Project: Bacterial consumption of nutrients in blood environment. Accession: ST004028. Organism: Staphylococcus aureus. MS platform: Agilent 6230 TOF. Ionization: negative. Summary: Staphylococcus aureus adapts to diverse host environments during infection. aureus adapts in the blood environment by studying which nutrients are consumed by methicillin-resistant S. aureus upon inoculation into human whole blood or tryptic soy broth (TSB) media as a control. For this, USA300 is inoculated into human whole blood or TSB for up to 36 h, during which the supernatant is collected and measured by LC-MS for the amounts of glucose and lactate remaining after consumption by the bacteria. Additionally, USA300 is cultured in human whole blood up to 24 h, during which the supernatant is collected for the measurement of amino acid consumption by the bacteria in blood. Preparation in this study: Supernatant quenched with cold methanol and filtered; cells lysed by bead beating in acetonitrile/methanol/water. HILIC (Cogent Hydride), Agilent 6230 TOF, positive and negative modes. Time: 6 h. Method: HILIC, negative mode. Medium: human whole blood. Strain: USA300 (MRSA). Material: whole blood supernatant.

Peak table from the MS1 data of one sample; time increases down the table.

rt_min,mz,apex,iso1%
21.31,486.864,7.3e3,-
21.31,195.939,6.1e3,-
21.33,212.958,1.4e4,-
21.33,306.925,9.2e3,-
21.33,276.926,7.6e3,-
21.33,532.834,7.3e3,-
21.33,396.909,6.1e3,-
21.33,237.952,6.0e3,-
21.35,209.969,1.7e4,-
21.35,128.973,1.4e4,-
21.35,424.884,6.6e3,-
21.36,175.965,8.0e3,-
21.36,171.064,7.5e3,-
21.38,274.947,1.4e4,-
21.38,550.862,8.6e3,-
21.38,462.844,6.2e3,-
21.41,289.939,9.2e3,-
21.41,234.918,8.6e3,-
21.41,294.947,6.9e3,-
21.41,489.882,6.4e3,-
21.43,206.958,7.5e3,-
21.43,360.886,7.2e3,-
21.43,284.943,7.0e3,-
21.43,195.935,6.6e3,-
21.43,524.831,6.4e3,-
21.45,1038.009,9.1e3,-
21.45,484.874,6.3e3,-
21.46,466.873,8.6e3,-
21.46,490.870,7.1e3,-
21.48,252.931,6.4e3,-
21.50,544.836,6.7e3,-
21.51,1022.578,9.1e3,-
21.51,206.961,6.5e3,-
21.51,195.939,6.3e3,-
21.53,209.958,1.7e4,-
21.53,211.956,1.0e4,-
21.53,446.882,6.7e3,-
21.55,356.912,9.2e3,-
21.56,438.881,9.6e3,-
21.56,289.943,8.7e3,-
21.56,522.828,7.9e3,-
21.58,452.863,6.9e3,-
21.58,380.894,6.1e3,-
21.61,346.909,1.2e4,-
21.61,489.887,7.6e3,-
21.61,352.913,7.3e3,-
21.63,464.845,7.0e3,-
21.63,434.870,6.4e3,-
21.66,209.955,1.9e4,-
21.68,155.006,3.2e4,-
21.68,312.907,8.1e3,-
21.70,414.887,9.2e3,-
21.71,252.935,7.2e3,-
21.71,532.829,6.4e3,-
21.73,490.867,7.2e3,-
21.73,582.843,7.2e3,-
21.73,374.909,6.1e3,-
21.75,150.946,6.8e3,-
21.76,1038.009,9.2e3,-
21.76,444.891,8.7e3,-
21.76,486.870,8.1e3,-
21.76,318.929,6.4e3,-
21.76,460.863,6.4e3,-
21.78,532.833,8.0e3,-
21.78,342.990,7.1e3,-
21.80,128.975,1.4e4,-
21.80,317.940,6.7e3,-
21.81,1037.995,9.5e3,-
21.81,656.880,9.1e3,-
21.81,446.877,6.7e3,-
21.81,284.944,6.7e3,-
21.81,195.935,6.4e3,-
21.83,258.921,7.8e3,-
21.83,236.948,7.1e3,-
21.83,338.902,6.8e3,-
21.85,212.956,1.4e4,-
21.85,157.007,9.9e3,-
21.85,474.877,8.0e3,-
21.86,1021.624,1.2e4,-
21.86,211.960,1.1e4,-
21.90,490.876,7.8e3,-
21.90,476.853,6.0e3,-
21.91,396.906,6.3e3,-
21.93,240.932,1.1e4,-
21.93,362.934,8.9e3,-
21.95,456.874,6.5e3,-
21.95,482.863,6.3e3,-
21.96,484.873,6.7e3,-
21.96,422.857,6.4e3,-
21.98,374.906,6.9e3,-
22.00,90.132,1.6e4,-
22.00,196.947,1.0e4,-
22.00,466.873,8.6e3,-
22.00,454.861,7.0e3,-
22.00,338.898,7.0e3,-
22.00,221.957,6.5e3,-
22.00,195.936,6.4e3,-
22.03,959.997,6.2e3,-
22.05,281.006,9.8e3,-
22.05,1038.018,8.3e3,-
